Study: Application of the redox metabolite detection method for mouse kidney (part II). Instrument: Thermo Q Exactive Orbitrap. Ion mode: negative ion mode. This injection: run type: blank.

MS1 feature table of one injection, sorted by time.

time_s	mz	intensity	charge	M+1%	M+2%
1224	130.051	2.4e4	-	-	-
1226	240.887	2.8e4	-	-	-
1226	235.904	2.7e4	-	-	-
1226	435.846	2.6e4	-	-	-
1226	450.818	2.6e4	-	-	-
1226	499.803	2.5e4	-	-	-
1227	111.020	3.9e4	-	-	-
1227	396.850	2.8e4	-	-	-
1227	346.877	2.7e4	-	-	-
1227	99.926	2.6e4	-	-	-
1227	213.143	2.6e4	-	-	-
1229	169.087	4.0e4	-	-	-
1229	88.040	3.8e4	-	-	-
1229	147.030	3.2e4	-	-	-
1229	352.870	2.8e4	-	-	-
1229	72.993	2.7e4	-	-	-
1229	335.882	2.7e4	-	-	-
1229	113.036	2.5e4	-	-	-
1230	392.835	4.7e4	-	-	-
1230	96.009	3.3e4	-	-	-
1230	339.871	3.1e4	-	-	-
1230	172.917	3.0e4	-	-	-
1230	393.845	2.9e4	-	-	-
1230	154.087	2.8e4	-	-	-
1230	340.863	2.7e4	-	-	-
1230	244.875	2.7e4	-	-	-
1230	112.040	2.4e4	-	-	-
1232	299.888	4.8e4	-	-	-
1232	156.921	2.8e4	-	-	-
1232	178.096	2.8e4	-	-	-
1232	255.901	2.7e4	-	-	-
1232	276.926	2.6e4	-	-	-
1232	111.045	2.6e4	-	-	-
1232	93.019	2.5e4	-	-	-
1233	377.861	3.0e4	-	-	-
1233	360.857	2.6e4	-	-	-
1233	320.866	2.6e4	-	-	-
1235	437.825	2.9e4	-	-	-
1235	450.818	2.7e4	-	-	-
1236	185.118	2.9e4	-	-	-
1238	156.955	2.8e4	-	-	-
1239	172.143	3.8e4	-	-	-
1239	128.997	3.0e4	-	-	-
1239	213.143	2.8e4	-	-	-
1239	356.864	2.8e4	-	-	-
1239	339.200	2.8e4	-	-	-
1239	260.879	2.7e4	-	-	-
1239	464.811	2.6e4	-	-	-
1239	199.098	2.6e4	-	-	-
1241	121.041	3.6e4	-	-	-
1241	476.818	3.2e4	-	-	-
1241	178.975	3.1e4	-	-	-
1241	160.965	3.0e4	-	-	-
1241	322.863	2.7e4	-	-	-
1242	384.844	2.7e4	-	-	-
1242	520.810	2.6e4	-	-	-
1244	143.916	2.7e4	-	-	-
1244	380.846	2.4e4	-	-	-
1245	256.916	3.9e4	-	-	-
1245	197.958	2.7e4	-	-	-
1245	498.798	2.7e4	-	-	-
1245	260.929	2.6e4	-	-	-
1245	196.910	2.6e4	-	-	-
1245	123.045	2.5e4	-	-	-
1247	200.942	2.9e4	-	-	-
1247	152.035	2.4e4	-	-	-
1248	213.186	3.0e4	-	-	-
1248	432.816	2.4e4	-	-	-
1248	232.950	2.4e4	-	-	-
1248	161.046	2.4e4	-	-	-
1250	172.142	2.9e4	-	-	-
1251	370.854	3.9e4	-	-	-
1254	124.040	3.0e4	-	-	-
1254	274.880	2.6e4	-	-	-
1257	254.931	3.1e4	-	-	-
